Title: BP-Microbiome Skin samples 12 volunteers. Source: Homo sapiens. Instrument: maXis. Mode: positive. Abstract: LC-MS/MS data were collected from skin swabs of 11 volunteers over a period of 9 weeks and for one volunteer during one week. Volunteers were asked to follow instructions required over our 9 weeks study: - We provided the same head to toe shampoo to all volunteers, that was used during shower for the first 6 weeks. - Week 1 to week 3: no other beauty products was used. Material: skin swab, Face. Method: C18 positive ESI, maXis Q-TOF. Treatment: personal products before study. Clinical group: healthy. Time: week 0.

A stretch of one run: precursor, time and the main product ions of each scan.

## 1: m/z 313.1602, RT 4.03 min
81.0680:165 95.0845:122 109.1023:117 149.0590:112 159.1157:125 167.0637:85 177.0337:122 183.0995:154 191.1619:109 195.1375:85 197.0806:104 220.0533:42 239.9618:40 259.2097:117 261.1751:109 266.0911:135 270.2318:66 273.0034:149 276.1096:80 279.1602:27 293.1891:117 295.2057:135 297.2845:77 313.1618:999

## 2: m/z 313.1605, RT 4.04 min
91.0536:186 109.1023:136 115.0342:179 123.1068:213 125.0932:133 137.0987:179 151.1462:136 154.9680:173 167.1074:114 168.0750:114 189.1307:142 189.1635:145 199.1398:152 212.1691:127 213.0039:145 228.8716:111 247.0528:173 250.1873:182 255.0911:139 256.2608:124 261.1560:201 272.9969:121 275.1393:158 276.8963:127 277.1212:105 280.0677:130 283.1066:152 289.9237:164 295.2007:136 297.2056:325 304.1512:176 307.0774:124 311.1526:139 311.1876:182 311.2227:99 313.1615:999

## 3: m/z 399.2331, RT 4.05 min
99.0444:264 125.0954:256 137.0591:156 151.1169:236 158.0693:176 164.1092:160 169.1023:192 177.1236:164 177.1580:164 179.1373:212 183.1290:216 187.1157:168 206.9719:208 207.0634:188 214.1252:220 217.1465:172 239.0511:212 239.1247:212 251.1630:188 255.0784:176 272.1534:184 302.2855:240 303.0844:208 317.1954:228 321.1187:256 323.0926:180 331.7107:296 341.2313:272 358.8554:204 363.2218:204 369.0225:200 375.2809:192 397.1761:180 397.2084:168 397.2471:180 399.2352:999

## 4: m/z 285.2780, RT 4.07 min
85.0994:360 97.0623:312 97.1034:322 147.1624:106 157.0836:402 172.1065:322 189.0897:243 195.1764:322 202.8941:211 215.2000:201 221.1606:217 234.1588:243 248.1759:248 249.1477:217 253.0853:344 258.2473:74 261.0565:227 269.1806:344 282.1575:164 285.2795:999

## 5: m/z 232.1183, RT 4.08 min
87.0469:421 130.1028:347 143.9916:371 149.9462:206 151.0534:405 170.0809:363 172.0948:999 187.9679:396 189.1280:438 191.0026:215 191.0960:380 197.1085:149 199.0810:396 199.1343:322 200.0189:528 211.1050:289 211.1339:388 213.1403:471 214.1398:537 217.1407:471

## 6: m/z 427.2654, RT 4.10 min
74.9968:266 110.0700:217 121.1101:310 137.0569:207 139.0750:271 143.1294:330 155.0968:251 177.1290:207 179.1064:305 191.1482:266 193.0852:315 195.1042:256 207.1408:295 211.1252:266 212.1084:280 214.9581:276 218.9990:310 224.0137:261 239.1250:221 253.0411:261 258.9954:221 267.1039:261 271.1378:320 272.1666:202 273.1744:276 288.9397:202 303.1226:221 331.1979:305 334.9519:325 351.2108:202 353.1245:236 377.2478:241 424.2126:482 425.2544:394 425.2953:256 427.2628:999

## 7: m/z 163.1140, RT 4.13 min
75.0260:658 107.0461:607 107.0811:607 109.9991:860 117.0536:481 117.9587:569 125.9820:721 127.0911:632 128.0903:683 140.0284:670 145.1022:658 146.1032:594 151.0681:556 163.1128:999

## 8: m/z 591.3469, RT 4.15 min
138.0291:171 139.1079:167 177.0497:189 191.0878:207 204.0965:167 209.1513:203 224.1001:160 225.1339:189 233.1333:240 260.9860:160 266.2080:178 278.1871:999 280.1943:160 298.1662:160 300.0812:203 336.7736:160 350.1983:171 375.1888:207 376.2639:171 379.0415:156 407.2027:164 452.1603:178 452.7480:160 485.1457:207 497.0044:171 501.1211:185 505.4961:207 514.9977:171 525.4850:182 552.0842:171 571.2868:211 573.8935:225 574.5366:182 589.1373:218 589.3625:254 591.3541:233

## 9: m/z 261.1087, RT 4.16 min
120.0819:189 162.0075:169 197.1197:127 197.2453:70 201.1029:251 203.0300:197 203.1774:132 204.0397:243 220.0387:173 225.1428:185 228.1565:173 243.1100:123 250.9332:156 251.0025:25 261.1101:999

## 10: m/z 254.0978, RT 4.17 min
85.0994:694 87.0414:325 97.9967:280 125.0911:280 137.0918:229 149.0907:286 153.0930:280 163.0731:395 172.0954:999 173.1173:286 176.0749:445 195.1764:280 208.0947:210 209.1369:210 212.0187:350 213.0098:293 213.0882:235 213.9276:700 219.2138:420 232.9983:286 237.1555:248 239.1527:235 241.1118:363 249.9862:185 254.0982:388

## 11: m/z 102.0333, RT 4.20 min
79.0215:269 84.9656:147 88.0222:999 91.0271:245 93.0524:155 97.0231:379 98.0243:94 99.1216:135

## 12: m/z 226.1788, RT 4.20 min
107.0832:345 149.1343:408 153.0881:373 159.0355:549 175.0529:331 177.0628:289 184.8467:218 185.0170:464 187.9243:42 191.1482:274 194.0062:310 202.1557:443 226.1807:999

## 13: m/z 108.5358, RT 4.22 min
86.5006:74 89.5066:272 98.5131:999 98.5899:111 101.0347:221 106.5304:290 108.5362:295

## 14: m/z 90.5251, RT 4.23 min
88.0245:999 90.5288:555

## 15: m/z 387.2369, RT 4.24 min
89.0670:390 101.0586:363 125.8569:404 129.0911:383 139.0725:308 153.0942:452 163.0362:506 171.0309:390 179.1106:356 189.1087:322 197.0748:315 202.1329:322 215.1823:301 217.1405:342 225.0501:356 227.1215:301 229.0128:404 231.1235:363 245.1473:322 257.1684:376 263.0675:376 275.2281:342 301.0941:301 314.6829:465 319.1703:547 336.0949:301 351.2179:527 351.2626:308 355.1068:335 361.9914:322 367.2105:322 369.1368:308 372.2178:301 385.2453:308 385.2688:445 387.2317:999

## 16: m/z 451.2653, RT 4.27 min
109.0255:158 133.1038:184 150.0217:196 173.1538:184 210.1154:243 212.0852:179 224.1029:162 233.0164:192 235.0661:158 235.1008:205 249.1539:179 251.1409:303 261.1078:209 262.1142:171 265.0965:158 270.1631:166 289.1119:196 293.0597:175 301.1357:269 304.1097:179 309.1676:201 325.2150:201 327.1358:235 348.6745:230 349.1981:175 353.1506:222 364.2076:171 364.2455:226 369.1371:162 405.2632:162 414.2284:230 429.2058:209 448.2332:213 449.2478:188 449.2902:205 451.2667:999

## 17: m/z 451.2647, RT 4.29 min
96.0797:444 107.0811:437 115.1153:370 145.1054:259 156.0936:666 195.1015:303 219.1050:326 221.1164:355 243.1132:481 247.1311:518 251.1317:318 261.1080:303 264.1653:259 266.1366:215 268.1576:333 272.0945:355 278.0091:303 291.1539:370 293.1688:266 309.1643:326 330.6690:400 340.2115:207 372.2413:207 381.2274:252 384.8574:252 391.7950:414 393.2325:363 408.8852:296 415.2043:355 427.5027:326 431.1315:400 434.2576:400 444.4746:400 449.1767:340 449.2488:999 451.2665:962

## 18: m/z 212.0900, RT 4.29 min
97.0623:342 102.0182:349 105.0339:349 109.1045:370 116.0107:301 127.0710:459 130.0847:267 135.1205:999 149.0582:274 149.9439:410 150.1338:260 151.0779:438 159.1158:267 168.1215:212 171.1716:404 176.9227:342 177.1158:301 188.1206:404 191.0768:329 193.1184:89 195.1342:540 195.1737:287 198.1734:431

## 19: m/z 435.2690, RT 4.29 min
139.0727:651 169.0999:727 188.9887:711 192.1032:969 218.8843:530 223.0983:696 229.1365:560 231.0845:757 236.8618:575 253.1867:984 258.9283:817 280.1510:515 297.0790:772 313.1794:575 322.1181:999 329.0840:590 329.3040:605 332.0984:848 335.6509:848 336.1755:757 347.2101:711 357.2683:757 370.1884:575 375.2350:605 377.2049:590 387.2830:711 397.7115:863 399.7677:787 401.2163:757 402.2278:772 416.2338:711 417.3052:939 418.2682:727 418.7969:621 433.2195:711 433.2536:742

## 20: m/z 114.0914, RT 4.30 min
103.0044:92 114.0916:999

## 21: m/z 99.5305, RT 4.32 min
79.0174:103 80.9964:389 88.0242:874 91.0194:353 96.0075:470 97.0303:999

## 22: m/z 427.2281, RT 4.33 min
125.0999:436 143.1055:243 159.0981:243 181.1946:304 194.9486:237 202.1104:270 205.1172:364 209.0247:237 209.1569:276 211.0934:237 217.1993:260 222.1194:292 237.0360:221 240.0634:287 240.1496:72 242.1871:72 243.1192:265 257.1494:276 278.1183:193 291.0960:315 317.1635:226 346.2104:326 369.1867:199 385.2472:188 385.3018:155 387.1966:210 391.0238:381 393.2243:199 394.2341:188 401.1995:248 407.2466:287 413.1610:221 425.2110:248 425.2572:789 427.2331:999

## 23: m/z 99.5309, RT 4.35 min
79.0166:999 87.0005:151 88.0047:848 88.0196:954 93.9713:848 96.1069:363 96.9154:363 97.1014:454 97.8649:318

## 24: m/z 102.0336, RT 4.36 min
79.0186:999 88.0244:934 95.9705:582 97.0309:446 100.0321:338

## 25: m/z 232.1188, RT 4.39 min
143.1055:495 148.9450:514 149.0590:376 153.0831:574 172.0948:554 188.1096:346 195.1652:633 196.9075:495 199.0276:653 208.0831:603 211.9462:574 215.0513:465 215.1329:257 217.1465:999

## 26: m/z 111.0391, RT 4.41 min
77.9975:155 79.0215:455 87.0023:485 88.0218:999 95.0263:347 97.0289:323 97.9514:299 99.0127:132 102.0342:359 111.0398:144

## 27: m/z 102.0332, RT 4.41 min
79.0196:847 88.0240:999 90.9701:275 91.0384:427 100.0301:355

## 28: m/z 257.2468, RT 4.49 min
83.0850:360 89.0577:311 96.0893:360 135.1158:292 159.1382:396 194.9902:250 195.1762:317 197.9997:335 203.8181:201 227.0287:329 227.0557:323 238.9988:158 240.1649:341 240.2006:615 245.0976:384 257.2438:999

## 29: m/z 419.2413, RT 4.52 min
109.0670:315 122.9965:254 125.9328:315 153.1077:309 159.1132:357 167.0663:291 179.0602:285 181.0983:315 202.0991:333 205.0688:297 213.1141:563 221.0600:260 227.0318:266 254.0571:279 254.1046:515 260.1515:303 272.0157:309 283.8931:315 293.2128:218 304.9492:236 305.0880:357 332.7869:351 343.2024:254 350.9089:272 353.0945:230 358.1967:236 365.2592:291 379.1109:406 381.2466:266 383.1509:242 385.2003:321 399.2389:224 402.2394:303 417.1831:309 417.2236:224 419.2437:999

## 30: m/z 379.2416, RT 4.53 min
141.0535:619 159.1433:682 172.0960:506 195.1096:999 199.1483:404 209.1109:657 229.1604:670 239.1617:594 250.0395:796 265.1515:607 287.1649:733 296.0552:708 307.1227:253 331.1425:531 335.1046:329 341.2350:594 344.7730:190 345.1459:556 359.2208:581 359.6881:847 361.2469:594 364.2000:240 377.1472:468 377.1896:594 377.2360:190

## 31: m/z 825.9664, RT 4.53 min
233.0740:273 245.8981:267 246.1413:343 263.8938:279 277.0352:256 337.9380:296 356.1942:232 358.1177:296 359.0513:331 365.1376:250 368.1485:320 375.2078:314 407.2305:308 419.2361:296 425.1341:401 439.1635:314 468.2967:232 484.2175:261 513.1943:441 539.2352:273 545.3040:349 569.9567:267 592.2531:261 601.1004:238 635.4505:267 665.0165:261 677.1440:290 685.1545:372 693.9524:261 718.1310:244 731.6827:285 763.3895:267 763.9938:256 807.7695:290 823.0448:331 825.9590:999

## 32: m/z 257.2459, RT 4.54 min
94.1159:71 101.0567:141 109.1003:752 118.0170:270 131.1069:482 139.0820:764 139.1078:482 163.0795:470 164.9609:658 167.1871:200 195.1374:517 215.9793:729 221.1458:611 229.0762:999 233.2045:540 247.0872:411

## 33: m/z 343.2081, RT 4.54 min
146.0023:81 154.9829:450 157.0811:459 168.1421:639 169.1230:396 183.0726:351 199.1427:360 208.9500:423 217.1905:288 229.1153:630 233.1590:378 235.1972:342 240.0049:423 240.9729:414 241.0346:126 245.9605:486 261.1914:432 271.2300:477 273.9075:297 293.2163:297 297.1679:450 308.2315:315 310.2381:405 311.1842:468 311.2263:306 312.1774:621 319.1137:531 323.2677:441 325.1684:495 325.2043:594 325.2437:99 326.8985:180 327.2041:504 328.2355:414 343.2084:999

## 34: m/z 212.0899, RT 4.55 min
83.0488:381 107.0728:331 119.0450:280 130.0846:503 135.1205:453 143.9939:316 149.9633:359 152.9922:395 157.0961:295 159.1985:108 164.1118:259 168.9524:467 170.9479:388 174.9897:388 177.1263:381 193.0990:374 193.1304:295 194.1252:223 202.1048:381 212.0919:999

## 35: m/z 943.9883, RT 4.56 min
215.0629:121 220.0621:101 263.0709:103 268.1085:94 329.0080:142 393.2281:94 409.0979:98 431.2301:103 433.0691:149 435.0322:146 456.1590:117 481.9148:105 485.2940:96 507.1103:94 511.1652:105 514.0592:128 525.7579:91 527.2997:153 579.6935:94 607.1736:123 615.1793:96 629.4063:123 651.2979:91 666.1959:112 697.2531:114 726.9528:107 738.8570:89 756.9930:101 783.2012:133 845.2632:135 876.6900:89 886.6122:107 891.6151:91 929.2758:101 942.4174:105 943.9933:999

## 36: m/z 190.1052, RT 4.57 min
85.9450:416 87.0464:371 119.0818:462 125.9841:515 127.9867:340 130.0827:711 137.0847:386 149.9347:340 167.9589:303 174.0705:469 190.1027:999

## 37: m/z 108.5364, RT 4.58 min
87.0066:999 96.0114:307 97.0289:446 98.0163:484 100.0917:415

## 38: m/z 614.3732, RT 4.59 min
119.0840:447 124.0813:524 137.1219:335 155.1065:349 161.1154:328 162.0655:412 163.0591:713 190.1544:461 194.1389:426 219.1077:391 223.1159:391 234.9776:454 251.0810:363 253.1484:342 255.2260:999 255.2561:349 273.2415:342 325.1084:342 325.9681:370 350.8939:412 365.2058:412 371.1447:342 393.2090:349 413.2618:377 423.2097:412 425.2077:391 440.0552:356 459.2465:356 462.6951:328 525.3113:335 545.3502:328 559.3424:440 580.3254:328 581.1494:342 598.0676:356 612.3425:328

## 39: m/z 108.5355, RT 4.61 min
87.0039:999 97.8551:465

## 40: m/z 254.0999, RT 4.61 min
123.1156:242 153.1200:306 163.1531:749 172.0947:999 173.0957:475 175.1607:532 187.9352:660 194.1169:362 195.1791:282 199.0137:427 200.0976:556 212.8589:532 213.9217:524 221.0571:395 227.9793:524 237.2167:298
